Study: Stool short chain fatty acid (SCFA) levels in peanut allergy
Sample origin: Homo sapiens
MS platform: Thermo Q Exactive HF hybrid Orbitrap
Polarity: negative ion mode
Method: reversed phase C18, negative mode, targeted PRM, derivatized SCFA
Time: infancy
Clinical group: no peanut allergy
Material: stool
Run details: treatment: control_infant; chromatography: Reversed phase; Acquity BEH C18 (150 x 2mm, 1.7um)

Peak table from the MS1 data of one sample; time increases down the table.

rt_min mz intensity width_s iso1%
8.46 172.830 9.6e3 46 -
8.46 208.073 7.9e3 21 -
8.46 325.902 7.5e3 42 -
8.46 234.052 7.0e3 3 -
8.46 229.051 5.5e3 1 -
8.47 164.046 6.2e3 6 -
8.47 211.831 5.4e3 2 -
8.47 190.993 8.7e3 10 -
8.47 427.042 6.8e3 5 -
8.47 256.986 6.7e3 7 -
8.48 295.022 6.0e3 4 -
8.48 332.923 5.9e3 11 -
8.48 343.023 5.9e3 4 -
8.49 343.118 6.9e3 2 -
8.49 379.004 6.4e3 10 -
8.49 187.007 5.9e3 7 -
8.49 207.005 5.8e3 4 -
8.49 195.002 5.3e3 3 -
8.49 226.901 6.4e3 17 -
8.49 215.014 6.2e3 7 -
8.49 230.900 6.0e3 19 -
8.49 183.007 5.8e3 9 -
8.50 429.860 7.2e3 19 -
8.50 170.987 8.1e3 2 -
8.50 215.129 6.1e3 2 -
8.50 389.007 5.9e3 4 -
8.50 295.882 5.4e3 5 -
8.51 298.121 8.7e3 2 -
8.51 311.017 5.7e3 4 -
8.52 252.115 1.0e4 3 -
8.52 352.988 7.4e3 9 -
8.52 301.032 6.8e3 36 -
8.52 263.015 6.4e3 6 -
8.52 351.029 5.5e3 9 -
8.52 286.084 1.1e4 3 -
8.52 336.132 6.0e3 1 -
8.52 352.152 1.4e4 3 -
8.52 207.051 7.4e3 8 -
8.52 164.897 6.0e3 2 -
8.52 257.919 5.8e3 14 -
8.53 235.991 1.7e4 7 -
8.53 214.145 1.4e4 3 -
8.53 266.990 7.9e3 48 -
8.53 292.909 7.3e3 3 -
8.53 207.985 6.4e3 8 -
8.54 314.875 5.9e3 11 -
8.54 298.888 5.8e3 6 -
8.54 195.003 5.5e3 7 -
8.54 249.019 7.3e3 33 -
8.54 316.135 5.7e3 5 -
8.55 278.990 5.9e3 2 -
8.56 231.009 6.2e3 6 -
8.56 267.007 6.0e3 3 -
8.56 310.997 5.7e3 5 -
8.57 411.011 5.7e3 3 -
8.57 221.842 6.2e3 5 -
8.57 327.860 5.9e3 6 -
8.57 265.031 6.7e3 11 -
8.57 177.040 6.0e3 10 -
8.57 269.026 5.7e3 3 -
8.58 247.084 1.2e4 3 -
8.58 235.993 9.7e3 4 -
8.58 345.019 7.2e3 5 -
8.58 222.088 6.4e3 1 -
8.58 174.998 6.9e3 3 -
8.58 257.919 6.4e3 3 -
8.59 153.868 8.6e3 58 -
8.59 293.090 7.5e3 2 -
8.59 154.898 6.0e3 10 -
8.59 225.916 5.5e3 16 -
8.59 230.909 7.4e3 59 -
8.59 342.008 5.7e3 4 -
8.60 420.842 1.4e4 60 -
8.60 207.878 7.2e3 49 -
8.60 184.918 6.5e3 17 -
8.60 290.040 2.3e4 3 -
8.60 283.947 6.4e3 9 -
8.60 183.006 5.5e3 4 -
8.60 174.996 7.7e3 10 -
8.60 346.998 6.8e3 22 -
8.61 258.029 7.2e3 2 -
8.61 364.878 5.9e3 3 -
8.61 178.062 1.4e4 4 -
8.61 380.238 7.0e3 8 -
8.61 222.899 6.0e3 27 -
8.61 242.875 5.8e3 14 -
8.62 285.048 5.6e3 2 -
8.62 187.007 5.5e3 3 -
8.62 269.207 5.5e3 2 -
8.62 320.998 1.6e4 46 -
8.62 190.993 9.0e3 2 -
8.62 185.006 7.3e3 5 -
8.62 183.007 5.5e3 4 -
8.63 297.898 1.4e4 3 -
8.63 450.103 9.9e3 3 -
8.63 207.983 6.2e3 8 -
8.63 423.084 2.0e4 3 -
8.63 291.189 1.1e4 3 -
8.63 433.872 5.4e3 21 -
8.64 441.078 1.2e4 3 -
8.64 181.009 6.9e3 18 -
8.64 288.937 6.5e3 4 -
8.64 374.088 6.4e3 2 -
8.64 152.978 6.0e3 21 -
8.64 256.890 5.9e3 2 -
8.64 455.094 5.9e3 2 -
8.64 166.014 9.6e3 61 -
8.64 436.087 8.5e3 2 -
8.64 425.081 7.9e3 2 -
8.64 469.982 7.7e3 2 -
8.64 271.042 6.6e3 20 -
8.64 346.137 6.1e3 1 -
8.64 370.887 5.9e3 1 -
8.64 155.931 5.8e3 17 -
8.65 409.068 2.0e4 3 -
8.65 293.885 1.6e4 62 -
8.65 322.978 7.6e3 12 -
8.65 219.923 6.1e3 2 -
8.65 411.065 5.8e3 2 -
8.65 180.813 5.8e3 3 -
8.65 289.937 5.6e3 5 -
8.65 164.928 9.0e3 7 -
8.65 254.892 5.8e3 3 -
8.65 342.825 5.7e3 4 -
8.66 376.152 2.0e4 3 -
8.66 241.133 5.9e3 3 -
8.66 195.811 2.5e4 63 -
8.66 161.913 7.1e3 54 -
8.66 226.928 5.4e3 2 -
8.67 170.987 9.6e3 7 -
8.68 215.014 6.4e3 3 -
8.68 355.004 5.6e3 3 -
8.68 417.117 1.3e4 3 -
8.68 214.145 9.3e3 6 -
8.68 314.875 5.7e3 3 -
8.68 229.901 6.4e3 3 -
8.68 307.875 6.2e3 4 -
8.68 325.097 5.5e3 5 -
8.69 298.888 5.7e3 5 -
8.69 286.913 5.5e3 2 -
8.69 268.986 2.3e4 21 -
8.70 427.042 5.8e3 15 -
8.70 318.875 7.6e3 5 -
8.70 154.898 5.6e3 5 -
8.70 260.981 5.5e3 2 -
8.71 244.099 6.9e3 2 -
8.71 295.021 6.9e3 11 -
8.71 170.987 1.0e4 3 -
8.71 259.856 5.8e3 19 -
8.71 305.918 5.6e3 5 -
8.72 207.051 6.0e3 4 -
8.72 207.025 5.4e3 4 -
8.73 168.836 1.2e4 60 -
8.73 216.013 6.2e3 4 -
8.73 285.152 6.1e3 2 -
8.73 333.899 8.5e3 42 -
8.73 253.109 7.6e3 12 -
8.73 405.018 7.2e3 15 -
8.73 286.913 6.5e3 1 -
8.74 332.042 8.1e3 2 -
8.74 219.845 8.9e3 43 -
8.74 208.073 7.8e3 17 -
8.74 429.861 6.3e3 6 -
8.75 343.907 8.3e3 57 -
8.75 272.981 5.8e3 4 -
8.75 255.007 5.7e3 5 -
8.75 251.051 5.6e3 6 -
8.75 370.887 5.4e3 5 -
8.76 185.027 7.2e3 20 -
8.76 342.825 6.9e3 6 -
8.76 189.870 5.8e3 2 -
8.76 393.020 5.4e3 5 -
8.76 300.063 1.0e4 6 -
8.76 183.006 6.3e3 6 -
8.76 487.238 1.8e4 3 -
8.76 224.921 1.1e4 61 -
8.76 405.018 7.0e3 4 -
8.76 235.004 6.3e3 8 -
8.76 355.004 5.7e3 9 -
8.76 278.990 5.7e3 1 -
8.76 160.982 5.6e3 6 -
8.77 469.282 1.8e4 3 -
8.77 356.112 7.4e3 2 -
8.77 260.997 7.1e3 7 -
8.77 174.998 8.9e3 12 -
8.77 385.032 5.6e3 4 -
8.78 165.019 1.2e4 61 -
8.78 358.093 1.2e4 2 -
8.78 306.983 1.2e4 12 -
8.78 324.859 5.8e3 7 -
8.78 181.087 6.4e3 12 -
8.78 292.011 6.1e3 4 -
8.78 226.901 6.0e3 19 -
8.79 322.116 2.5e4 3 -
8.79 385.112 6.5e3 1 -
8.79 329.044 5.7e3 7 -
8.79 235.862 1.8e4 33 -
8.79 200.919 7.7e3 38 -
8.79 387.010 6.7e3 8 -
8.79 184.918 6.1e3 11 -
